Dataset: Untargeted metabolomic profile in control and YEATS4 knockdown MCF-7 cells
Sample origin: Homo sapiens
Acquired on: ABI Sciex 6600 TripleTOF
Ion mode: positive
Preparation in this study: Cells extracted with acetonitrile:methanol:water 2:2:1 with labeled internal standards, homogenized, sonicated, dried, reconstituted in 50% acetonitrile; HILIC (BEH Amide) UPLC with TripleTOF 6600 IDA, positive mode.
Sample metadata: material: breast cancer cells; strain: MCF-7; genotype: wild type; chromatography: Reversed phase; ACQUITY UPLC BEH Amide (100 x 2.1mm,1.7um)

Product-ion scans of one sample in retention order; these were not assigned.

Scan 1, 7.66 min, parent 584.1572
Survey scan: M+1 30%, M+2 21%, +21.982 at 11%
170.0474 8
177.0379 10
204.0401 8
211.0267 25
227.0796 7
231.0529 28
235.0261 18
244.0502 11
277.0539 18
279.0787 13
305.0375 73
355.0909 13
380.0755 41
434.0880 13
437.0973 8
455.1051 100
509.1223 82
584.1588 65

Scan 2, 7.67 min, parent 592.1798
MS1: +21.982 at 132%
86.1015 9
184.0795 23
231.0507 18
245.0898 14
277.0726 18
305.0400 18
350.0480 14
355.0882 18
380.0728 23
409.1097 54
434.0880 14
455.1021 59
509.1128 37
515.1013 14
533.1017 70
574.1882 14
584.1622 34
592.1820 100

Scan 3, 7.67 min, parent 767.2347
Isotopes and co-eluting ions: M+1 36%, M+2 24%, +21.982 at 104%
184.0776 100

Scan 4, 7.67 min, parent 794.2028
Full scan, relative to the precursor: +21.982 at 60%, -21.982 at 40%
104.1124 10
184.0795 14
367.1592 100

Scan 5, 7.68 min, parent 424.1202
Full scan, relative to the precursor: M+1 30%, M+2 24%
84.0443 5
130.0546 8
156.0161 16
162.0291 5
174.0287 13
192.0383 90
213.0400 4
214.0237 45
231.0482 6
232.0341 7
241.0360 16
259.0491 100
260.0317 23
277.0558 16
295.0734 12
331.0675 4
349.0832 17

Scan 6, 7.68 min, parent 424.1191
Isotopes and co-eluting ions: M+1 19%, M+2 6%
84.0443 6
130.0514 8
156.0161 15
162.0255 7
174.0287 10
175.0108 4
192.0383 82
214.0237 45
231.0504 8
232.0319 9
241.0360 15
259.0491 100
260.0317 21
277.0582 15
295.0734 12
349.0806 16

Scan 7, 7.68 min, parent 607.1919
184.0792 100
192.0422 5
214.0278 4
259.0378 6

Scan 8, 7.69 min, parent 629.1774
184.0773 27
206.0623 100
629.1812 5

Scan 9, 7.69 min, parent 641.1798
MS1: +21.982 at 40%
40.9875 8
104.1136 8
184.0792 13
206.0602 17
227.0750 13
231.0568 13
261.0616 13
334.0738 13
355.0850 17
362.0573 17
409.0949 26
437.0908 31
512.1321 74
521.2588 13
538.1521 13
543.1125 21
566.1503 72
641.1811 100

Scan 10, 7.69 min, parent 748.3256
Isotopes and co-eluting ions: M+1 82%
70.0713 11
126.0629 11
138.0561 11
168.0700 11
184.0754 23
185.0931 17
204.0940 48
221.1255 11
222.0962 23
366.1441 54
384.1628 49
407.1898 11
512.1130 11
528.2157 100
546.2218 58
569.2410 23
730.3282 17
731.3008 32

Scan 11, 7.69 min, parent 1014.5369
174.0639 3
184.0773 3
201.0915 2
279.6961 3
367.1559 3
418.1409 5
503.2310 3
528.2157 3
531.2335 3
557.8214 3
646.2729 3
861.3638 3
888.6003 3
936.4714 5
936.9574 3
1008.8173 3
1011.1398 3
1014.5479 100

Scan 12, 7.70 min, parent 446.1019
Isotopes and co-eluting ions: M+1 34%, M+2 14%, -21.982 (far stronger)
104.1123 3
167.0442 7
172.9922 6
177.0752 3
184.0794 9
203.0515 3
221.0631 12
251.0706 9
260.0275 10
278.0841 26
279.0692 31
296.0934 14
317.0531 72
330.0688 3
389.0820 14
401.0765 12
428.0886 9
446.1017 100

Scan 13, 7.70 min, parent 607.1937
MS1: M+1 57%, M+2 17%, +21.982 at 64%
184.0775 100

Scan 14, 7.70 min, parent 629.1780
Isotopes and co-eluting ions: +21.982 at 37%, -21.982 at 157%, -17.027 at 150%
146.9826 6
184.0813 19
206.0625 100

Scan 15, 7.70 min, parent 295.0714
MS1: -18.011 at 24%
70.0703 33
72.0462 33
86.0989 33
87.1007 33
104.1066 100
128.0241 17
128.9273 17
130.0259 17
136.9357 33
140.0200 33
162.9537 33
184.0737 83
185.0857 33
186.0333 33
189.0395 33
214.0302 33
218.1661 33
242.9251 50

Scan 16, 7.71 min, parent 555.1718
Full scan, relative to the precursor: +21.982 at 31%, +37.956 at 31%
104.1109 9
130.0516 6
150.0913 6
177.0378 6
184.0813 9
199.0760 12
231.0507 45
235.0282 12
265.0462 9
297.0809 100
351.1005 9
408.1125 15
409.1039 15
426.1339 31
480.1385 18
537.1655 9
538.1561 17
555.1732 24

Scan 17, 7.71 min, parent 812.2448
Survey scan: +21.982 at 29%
51.0635 5
86.1015 7
99.9293 5
101.0747 5
104.1052 5
184.0833 10
206.0605 7
367.1564 23
389.1402 100
394.2190 5
410.1706 5
477.7641 5
507.2308 5
561.3027 5
581.3394 5
593.4411 5
601.3104 5
812.2399 43

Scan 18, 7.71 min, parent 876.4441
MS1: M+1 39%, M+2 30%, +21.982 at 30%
72.0808 1
133.0659 1
153.0777 1
178.9033 1
184.0756 2
206.0645 1
329.1962 1
367.1483 1
386.2126 1
389.1347 1
396.2250 1
811.8234 2
812.0397 6
812.2319 3
812.4322 2
858.4266 2
859.4151 7
876.4357 100

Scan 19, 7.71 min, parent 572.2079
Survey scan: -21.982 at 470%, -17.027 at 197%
86.0989 14
104.1066 14
148.0545 7
155.0681 7
161.8647 7
170.0638 7
171.1615 7
184.0775 100
204.7834 7
206.0625 55
214.8553 7
215.9588 7
227.1113 7
246.0807 14
280.0561 14
287.1918 14
305.1527 22
389.1346 93

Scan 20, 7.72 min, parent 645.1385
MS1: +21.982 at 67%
70.0679 40
86.1002 20
104.1080 20
184.0794 64
190.0416 10
191.0659 10
195.0828 10
213.0484 10
220.0508 10
222.0399 64
226.0662 10
387.0664 30
389.1263 20
462.0750 20
516.1190 30
627.0333 40
627.1670 20
645.1379 100

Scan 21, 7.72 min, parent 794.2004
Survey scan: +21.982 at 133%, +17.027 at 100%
70.0667 7
104.1123 10
136.9768 7
184.0813 10
367.1509 100
516.0871 7

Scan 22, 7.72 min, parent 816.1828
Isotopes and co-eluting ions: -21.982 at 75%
70.0655 28
86.0950 14
104.1123 21
120.0859 14
184.0775 36
206.0685 7
211.0490 7
241.9229 7
249.2678 7
262.9135 7
265.0324 7
274.1653 7
360.2709 14
367.1563 100
389.1401 14
469.1102 28
798.4246 14
816.1736 36

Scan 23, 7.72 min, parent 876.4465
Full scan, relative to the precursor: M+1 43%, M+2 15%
70.0679 2
86.0989 2
184.0813 2
189.1283 1
203.8694 2
210.0803 1
213.0751 1
214.0733 1
216.9368 1
220.7581 1
235.1337 2
238.0953 1
248.9107 1
367.1590 3
428.0478 2
858.4346 3
859.4231 7
876.4354 100

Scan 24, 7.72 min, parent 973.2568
86.1002 16
367.1698 16
374.1912 24
452.2611 16
524.6949 16
526.2929 16
550.2203 31
627.3359 24
649.1528 16
666.1636 100
777.1757 24
809.4623 16
838.4582 16
859.4231 16
876.4438 70
893.2281 16
939.2311 16
956.2513 16

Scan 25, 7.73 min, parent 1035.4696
109.1329 2
169.1102 2
184.0774 8
199.1175 2
201.2471 2
303.2456 2
367.1589 4
388.1093 2
416.2295 2
420.2474 2
446.6804 2
447.0726 2
532.4493 2
558.3463 2
572.2362 2
643.2686 2
962.1096 2
1035.4706 100

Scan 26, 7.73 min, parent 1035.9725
167.0859 2
169.1102 2
184.0793 6
190.0377 2
299.1651 2
350.1819 2
367.1616 3
437.2527 2
453.2687 2
466.2866 2
491.5344 2
501.2031 2
546.2911 2
564.3497 2
573.2486 2
643.2900 2
644.2955 2
1035.9681 100

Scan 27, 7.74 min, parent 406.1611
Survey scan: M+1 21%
84.0469 18
102.0576 27
130.0531 57
148.0647 100
168.0683 9
184.0869 7
196.0634 6
214.0773 20
241.0950 7
242.0780 4
259.1013 7
260.0885 9
277.1051 14
389.1428 4

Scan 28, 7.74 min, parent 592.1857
130.0579 15
134.0354 7
136.0589 15
148.0766 7
184.0774 37
185.0856 15
204.9422 15
244.0544 15
255.1486 15
350.0320 15
409.1122 41
474.0480 15
493.9896 15
504.7110 15
515.1008 22
533.1078 60
574.1810 37
592.1815 100

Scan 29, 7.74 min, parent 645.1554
131.0486 9
162.0256 9
179.0573 9
184.0831 9
199.0779 9
231.0548 9
243.0016 9
245.0675 9
267.0013 18
354.0373 9
367.1696 9
387.0608 80
441.0637 18
498.1088 14
516.1124 100
570.1202 35
627.1457 28
645.1627 97

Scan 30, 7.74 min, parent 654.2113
70.0667 2
171.0824 13
177.0377 2
231.0569 3
330.0916 2
355.0800 7
381.1061 5
421.1035 7
484.1375 9
487.1230 6
508.1519 4
525.1682 27
550.1476 9
562.1484 15
619.1890 3
636.2056 13
637.1949 15
654.2147 100

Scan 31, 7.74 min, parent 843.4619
70.0667 6
72.0832 3
86.1028 3
184.0850 3
349.1806 3
357.1937 3
367.1535 3
421.0949 3
445.3003 3
470.7125 3
487.7529 3
525.1584 5
541.2999 3
550.1509 3
636.1914 5
654.2219 10
777.9474 5
843.4667 100

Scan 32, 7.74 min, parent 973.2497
70.0667 12
72.0808 8
184.0755 8
356.3443 8
367.1562 16
382.1796 8
550.2267 8
616.8027 8
649.1382 20
666.1670 100
671.3787 8
838.4742 8
843.4586 40
843.8015 20
844.1362 8
866.4410 8
875.2623 8
956.2424 16

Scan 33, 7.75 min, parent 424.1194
84.0445 10
97.0313 8
130.0548 8
156.0147 22
174.0290 18
186.0276 8
192.0406 93
206.0626 9
214.0282 75
231.0529 8
232.0388 8
241.0386 18
259.0495 100
260.0390 32
277.0540 20
295.0715 18
297.0689 8
349.0917 29

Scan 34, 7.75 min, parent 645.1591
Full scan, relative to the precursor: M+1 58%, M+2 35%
101.0719 6
174.0271 6
175.1339 6
179.0500 6
184.0795 9
192.0367 6
199.0761 6
214.0220 6
222.0380 6
231.0465 11
259.0428 14
266.9947 9
288.0692 9
387.0584 100
441.0730 31
516.1099 82
570.1309 31
627.1464 43

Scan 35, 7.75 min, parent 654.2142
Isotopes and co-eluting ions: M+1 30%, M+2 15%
84.0457 2
171.0826 10
306.0915 2
355.0909 8
381.1093 8
409.1013 2
421.1012 5
484.1288 6
487.1081 3
508.1241 5
525.1623 34
534.1667 3
550.1582 7
562.1458 14
619.1687 4
636.1957 7
637.1921 13
654.2083 100

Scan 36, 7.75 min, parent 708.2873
70.0668 20
123.0580 13
126.0616 13
163.0614 20
168.0703 13
171.0882 13
184.0853 13
204.0984 61
222.1113 33
355.0804 13
366.1502 20
381.1148 13
384.1662 40
386.1493 13
525.1720 27
562.1458 20
637.1921 20
654.2119 100

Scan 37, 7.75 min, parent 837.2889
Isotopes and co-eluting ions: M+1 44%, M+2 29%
70.0668 9
184.0795 100
529.1732 6
654.2155 9
820.2626 8
837.2996 52

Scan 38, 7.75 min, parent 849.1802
70.0668 65
86.0976 32
136.0869 32
155.0839 32
183.1521 32
184.0795 100
203.1077 32
254.1218 32
297.1634 32
356.1723 32
367.1512 32
428.0510 32
429.2294 32
484.7598 32
542.2917 32
554.2831 32
571.3262 32
837.2833 48

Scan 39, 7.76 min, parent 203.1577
70.0668 100
71.0620 29
72.0821 5
86.0963 6
88.0872 10
116.0743 18
118.9245 7
158.1353 4
162.9501 9

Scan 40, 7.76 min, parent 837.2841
70.0679 13
71.0608 7
184.0795 100
654.2155 9
820.2787 5
837.2833 77

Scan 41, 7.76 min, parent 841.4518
54.9813 4
70.0668 10
71.0702 4
72.0821 4
184.0815 8
226.1235 4
236.1090 4
323.1885 4
328.7885 4
367.1647 6
368.1563 4
381.8943 4
406.3289 4
441.2413 4
480.2158 4
481.3498 4
837.2833 6
841.4608 100

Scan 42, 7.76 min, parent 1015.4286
70.0703 3
72.0833 3
184.0815 8
195.1752 3
367.1512 5
568.6688 7
569.0107 5
841.4567 5
852.4998 15
853.0128 10
853.4930 8
930.5604 11
931.0621 11
931.5638 8
932.0400 5
980.5988 7
981.1181 5
1015.4408 100

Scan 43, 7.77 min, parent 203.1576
46.0654 9
70.0667 100
71.0619 35
72.0820 6
86.0976 5
88.0871 12
116.0727 20
118.9244 4
158.1334 10
162.9482 6

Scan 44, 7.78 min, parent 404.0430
97.0284 7
104.1137 7
112.0518 100
184.0793 18
206.0644 11
281.0541 7
344.0654 7

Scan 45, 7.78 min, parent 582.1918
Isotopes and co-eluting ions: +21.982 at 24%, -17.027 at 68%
86.0976 10
99.0615 10
112.0548 10
130.0547 10
184.0812 31
231.0548 24
258.0640 15
308.1082 19
340.0807 19
355.0879 49
399.1619 15
409.1009 27
436.1220 19
453.1461 35
484.1345 38
564.1729 15
565.1681 39
582.1899 100

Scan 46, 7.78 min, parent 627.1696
177.0415 75
179.0574 50
184.0812 75
191.0581 100
211.0326 50
223.0798 75
231.0569 50
233.0587 50
297.0759 50
307.0730 50
308.1107 50
340.0781 75
369.1031 75
436.1103 75
498.1245 75
538.1493 75
565.1647 75
609.1515 75

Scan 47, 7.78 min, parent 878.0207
70.0679 32
72.0832 42
86.0989 32
101.0746 19
104.0564 25
120.0843 19
136.0785 19
373.2130 25
508.0316 61
573.8544 25
604.0356 100
611.3699 25
622.0529 43
633.3659 48
668.8939 25
717.9207 79
718.4254 63
746.4633 65

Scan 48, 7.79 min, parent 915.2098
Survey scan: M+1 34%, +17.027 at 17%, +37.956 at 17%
308.0959 28
583.0753 7
712.1223 100
915.2196 11

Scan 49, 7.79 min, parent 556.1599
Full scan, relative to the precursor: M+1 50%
130.0562 9
177.0413 9
211.0264 9
231.0589 19
233.0757 9
235.0279 9
265.0367 9
297.0854 9
298.0623 100
352.0856 9
364.0764 9
409.1205 14
427.1232 39
453.5228 9
482.3546 9
493.1244 9
538.1586 23
556.1663 26

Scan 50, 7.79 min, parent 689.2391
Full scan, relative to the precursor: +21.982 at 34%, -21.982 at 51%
127.0875 6
147.0761 3
148.0697 3
156.9285 3
162.1167 3
168.0755 3
172.1096 3
184.0849 6
187.0581 3
187.9144 3
285.0687 6
298.0599 6
348.0809 6
427.1087 6
595.1259 6
656.6897 6
671.2108 6
689.2403 100

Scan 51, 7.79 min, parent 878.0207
70.0678 37
72.0831 50
101.0816 37
136.0752 37
184.0811 37
245.1334 37
373.2073 37
485.2851 37
520.2775 50
526.3150 37
573.8339 50
633.3760 50
689.2440 62
704.4245 50
717.9240 100
718.4286 62
746.4627 62
767.4695 62

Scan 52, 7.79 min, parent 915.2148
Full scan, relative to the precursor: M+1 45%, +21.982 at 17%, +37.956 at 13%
308.1031 26
712.1217 100

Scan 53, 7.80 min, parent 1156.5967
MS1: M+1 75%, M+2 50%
94.1008 6
130.1460 6
184.0811 10
186.8505 6
241.1080 6
252.1671 6
253.2931 6
261.2523 6
308.1031 13
367.1640 10
368.1584 6
490.2886 6
501.7157 6
501.8511 6
543.0798 6
544.8366 6
712.1255 37
1156.6125 100

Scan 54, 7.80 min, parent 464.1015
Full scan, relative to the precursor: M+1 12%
234.0701 4
252.0845 100

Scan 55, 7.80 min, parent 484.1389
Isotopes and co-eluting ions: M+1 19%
130.0530 8
131.0486 4
145.0668 8
147.0812 4
177.0395 16
179.0572 6
188.0628 4
199.0738 4
206.0764 4
209.0182 8
211.0264 10
231.0482 12
235.0279 12
252.0822 100
256.0944 4
290.0567 4
355.0903 45
409.0864 6

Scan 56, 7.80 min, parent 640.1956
136.0653 49
145.0532 37
155.0837 24
163.0629 37
177.0357 24
211.0243 24
231.0504 24
237.9173 24
325.1362 61
355.0824 61
428.0561 100
484.1403 49
511.1594 37
524.0670 49
550.1473 37
613.1952 37
623.1676 49
640.1993 85

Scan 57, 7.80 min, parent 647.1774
184.0792 100

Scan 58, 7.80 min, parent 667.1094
120.0827 4
123.9073 4
136.0637 4
163.0611 9
184.0811 17
288.0758 17
317.0251 9
325.1337 9
328.0366 9
360.0038 13
362.0332 13
394.0036 17
435.0394 9
507.1384 9
538.0543 21
592.0751 21
649.1092 21
667.1100 100

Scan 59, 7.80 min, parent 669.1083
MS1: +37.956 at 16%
71.0547 6
184.0754 11
206.0623 11
266.9506 8
288.0735 6
317.0301 6
320.9684 11
360.0092 6
362.0118 6
364.0201 14
396.0007 20
411.0158 6
437.0203 8
540.0513 17
594.0910 14
651.0907 8
667.0882 11
669.1079 100

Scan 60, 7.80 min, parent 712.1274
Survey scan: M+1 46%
55.0166 7
70.0419 7
73.0877 7
79.0160 7
85.0445 7
112.0755 7
114.1186 7
130.0562 7
179.0629 21
184.0849 7
228.0694 7
233.0692 14
308.0957 100
395.9867 14
614.1909 21
669.1115 28
669.3660 14
712.1255 21

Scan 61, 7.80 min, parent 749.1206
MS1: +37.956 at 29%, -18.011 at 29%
308.1031 5
350.0317 5
378.0283 5
522.0837 7
651.1445 100

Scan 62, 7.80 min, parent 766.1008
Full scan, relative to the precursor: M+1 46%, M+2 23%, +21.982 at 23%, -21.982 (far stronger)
103.0252 12
114.0555 12
159.0979 25
184.0811 25
201.1194 12
211.1795 12
218.1388 12
242.1631 12
243.0979 25
330.0659 37
363.2831 25
432.0255 37
490.9703 25
530.0098 49
626.0266 100
644.0490 62
651.1373 49
668.0868 62

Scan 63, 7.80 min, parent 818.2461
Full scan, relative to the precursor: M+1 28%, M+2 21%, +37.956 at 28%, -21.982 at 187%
70.0678 4
85.9906 2
104.1122 4
108.1017 2
146.9875 4
150.0463 2
159.0908 2
184.0811 36
206.0623 37
231.0162 2
234.9288 2
238.1276 2
530.0098 4
613.2335 4
626.0336 8
635.1670 15
766.4381 4
818.2499 100

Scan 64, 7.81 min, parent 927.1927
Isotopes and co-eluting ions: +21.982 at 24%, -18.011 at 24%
70.0655 8
72.0617 8
104.0936 8
130.0594 8
136.0719 8
142.1130 8
143.8405 8
164.9888 8
184.0811 100
184.2108 8
206.0582 15
233.9648 8
245.1378 8
271.0604 8
464.0917 30
805.1371 38
818.2258 50
927.1964 30

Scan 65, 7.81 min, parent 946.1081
181.9309 11
183.1594 11
184.0773 32
202.1811 11
212.0954 11
228.8425 11
276.9576 11
279.7878 11
291.3098 11
317.0226 22
327.9781 11
330.2625 11
348.0782 32
524.0798 32
542.0846 88
558.9738 22
940.5098 22
946.1211 100

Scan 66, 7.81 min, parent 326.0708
76.0241 33
84.0455 100
87.0455 33
130.0545 50
136.0489 33
145.0684 33
154.0562 33
174.0045 33
181.0712 33
183.0205 33
199.0816 33
211.0446 33
215.0013 33
225.0085 33
231.0524 33
239.0761 33
257.0938 33
300.0478 50

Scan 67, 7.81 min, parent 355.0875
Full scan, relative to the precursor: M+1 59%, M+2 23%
42.9677 20
60.0816 20
68.0091 20
76.0376 20
77.0273 20
77.9378 20
79.9732 20
86.0948 20
97.0186 20
126.0202 20
130.0513 20
131.0549 40
136.9404 20
145.0667 20
158.8125 20
177.0431 100
184.0791 40
235.0277 80

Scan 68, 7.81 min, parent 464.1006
252.0821 100

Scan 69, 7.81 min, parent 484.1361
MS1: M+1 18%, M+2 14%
99.0628 4
130.0513 11
131.0485 12
177.0356 49
179.0534 7
199.0796 5
209.0120 18
211.0262 25
217.0131 4
231.0502 50
235.0277 30
252.0776 43
257.0825 4
298.0695 4
308.1053 5
355.0927 100
409.1060 16
484.1400 14

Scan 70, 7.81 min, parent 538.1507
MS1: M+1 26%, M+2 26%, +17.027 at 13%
145.0684 13
147.0692 13
155.0906 13
177.0375 13
184.0791 13
199.0756 20
231.0545 100
235.0256 20
265.0457 13
281.0678 13
283.0647 13
308.1103 20
340.0777 13
343.0282 13
355.0795 33
409.0975 60
520.1265 13
538.1518 60

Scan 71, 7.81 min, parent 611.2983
68.0312 6
86.1001 6
125.0047 6
147.0692 6
149.0717 6
177.0468 6
184.0791 100
185.0796 6
231.0545 13
265.0434 13
306.0858 13
355.0981 13
356.0892 26
409.1032 19
421.0915 13
475.1068 19
538.1388 38
550.1536 13

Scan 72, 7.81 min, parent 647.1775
86.0974 5
184.0791 100

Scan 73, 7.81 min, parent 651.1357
184.0734 2
226.1229 1
231.0417 1
288.0781 2
294.0554 1
312.0550 2
343.2625 1
344.0310 3
346.0594 2
378.0363 2
419.0608 2
522.0899 10
558.0999 2
576.0913 2
594.1146 2
633.1210 6
634.1328 2
651.1262 100

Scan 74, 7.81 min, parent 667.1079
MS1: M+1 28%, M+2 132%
155.0048 5
184.0753 5
231.0481 10
288.0757 10
306.0858 5
328.0339 5
360.0089 13
362.0330 8
394.0006 10
435.0333 16
520.0367 5
522.0899 5
538.0573 18
592.0679 13
631.0717 5
649.0945 22
651.1370 52
667.1060 100
